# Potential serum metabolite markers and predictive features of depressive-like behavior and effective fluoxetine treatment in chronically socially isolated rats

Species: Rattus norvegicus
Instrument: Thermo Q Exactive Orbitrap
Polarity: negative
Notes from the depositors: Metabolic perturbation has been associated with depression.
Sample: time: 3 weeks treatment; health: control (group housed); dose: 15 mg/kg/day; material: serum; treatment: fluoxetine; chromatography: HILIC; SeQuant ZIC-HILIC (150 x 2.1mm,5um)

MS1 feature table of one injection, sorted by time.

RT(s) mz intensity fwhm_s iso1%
1296 116.9085 2.0e5 14 -
1296 144.9929 8.0e3 364 -
1299 112.9902 3.3e4 30 -
1299 326.9033 1.4e4 270 -
1302 160.8430 3.9e5 27 -
1302 146.9398 3.7e5 76 -
1302 118.9054 2.2e5 43 -
1302 198.0237 6.7e4 700 11
1302 243.9681 3.0e4 229 -
1302 206.9732 1.8e4 275 -
1302 292.9866 1.5e4 280 -
1302 171.9873 9.5e3 176 -
1302 229.9374 8.4e3 213 -
1306 103.0411 4.8e5 120 -
1306 71.0139 6.4e4 344 -
1306 89.0476 5.7e4 76 -
1306 89.0018 3.1e4 20 -
1309 61.9882 4.7e5 23 -
1309 89.0227 2.6e5 27 -
1309 138.8613 3.1e4 345 -
1309 144.9444 2.6e4 576 -
1312 75.0090 3.8e5 57 -
1312 129.0570 3.1e5 90 8
1312 91.0293 1.9e5 33 -
1312 122.0261 1.2e5 23 -
1312 147.9403 1.0e4 86 -
1312 300.9628 9.7e3 130 -
1312 247.8717 7.9e3 109 -
1316 116.9299 1.7e5 149 -
1316 94.9728 5.5e4 695 -
1316 89.0399 1.0e4 206 -
1316 176.9613 7.9e3 60 -
1319 77.0155 1.6e4 30 -
1322 89.0170 3.0e4 37 -
1322 112.9910 1.6e4 33 -
1322 89.0075 1.3e4 37 -
1325 89.0341 2.7e4 27 -
1325 161.8435 1.7e4 110 -
1329 178.8441 8.9e3 96 -
1332 145.0518 4.3e4 50 -
1332 202.0422 8.6e3 202 -
1335 75.0090 3.6e5 46 -
1335 122.0261 1.1e5 13 -
1335 103.9532 1.1e4 123 -
1335 337.0128 8.1e3 226 -
1339 61.9883 4.8e5 60 -
1339 89.0222 2.3e5 40 -
1339 166.8341 1.8e4 63 -
1342 129.0207 2.2e4 80 -
1342 89.0142 1.8e4 17 -
1342 160.9553 1.2e4 275 -
1342 118.0312 8.9e3 40 -
1342 169.0879 8.8e3 100 -
1345 118.9054 2.4e5 37 -
1345 120.9025 8.1e4 86 -
1345 89.0035 3.4e4 30 -
1345 89.0356 2.6e4 13 -
1345 77.0157 1.3e4 36 -
1345 631.3051 8.1e3 30 -
1349 162.8401 5.7e5 130 -
1349 160.8430 5.0e5 46 -
1349 82.9464 2.8e4 538 -
1349 112.9919 1.8e4 20 -
1349 121.0723 9.5e3 233 -
1349 94.9815 8.9e3 110 -
1352 116.9085 2.6e5 60 -
1352 89.0342 2.9e4 53 -
1352 204.9446 2.5e4 512 -
1352 112.9909 1.6e4 50 -
1359 90.0195 7.2e4 874 -
1359 180.9183 3.4e4 355 -
1359 128.0543 1.0e4 86 -
1359 141.0570 9.6e3 70 -
1362 135.0771 1.5e4 568 -
1369 116.9299 1.6e5 53 -
1369 147.9431 1.0e4 276 -
1372 116.9085 2.7e5 40 -
1372 89.0025 2.7e4 37 -
1372 123.9477 2.1e4 313 -
1372 127.8715 8.7e3 103 -
1372 129.9609 7.9e3 505 -
1379 160.8430 5.8e5 30 -
1379 91.0294 1.7e5 20 -
1379 92.0338 2.6e4 20 -
1379 112.9829 1.8e4 60 -
1379 100.9545 8.5e3 240 -
1379 103.9212 8.1e3 80 -
1382 126.9372 5.8e5 222 -
1382 61.9883 4.7e5 27 -
1382 75.0090 3.9e5 23 -
1382 129.0570 3.2e5 20 -
1382 118.9054 2.5e5 40 -
1382 117.0571 1.0e5 123 -
1382 158.8477 3.8e4 232 -
1382 216.8945 2.9e4 278 -
1382 187.0427 2.5e4 166 -
1382 185.8461 2.4e4 156 -
1382 334.8796 1.6e4 263 -
1382 163.8406 1.6e4 86 -
1382 214.8805 1.4e4 179 -
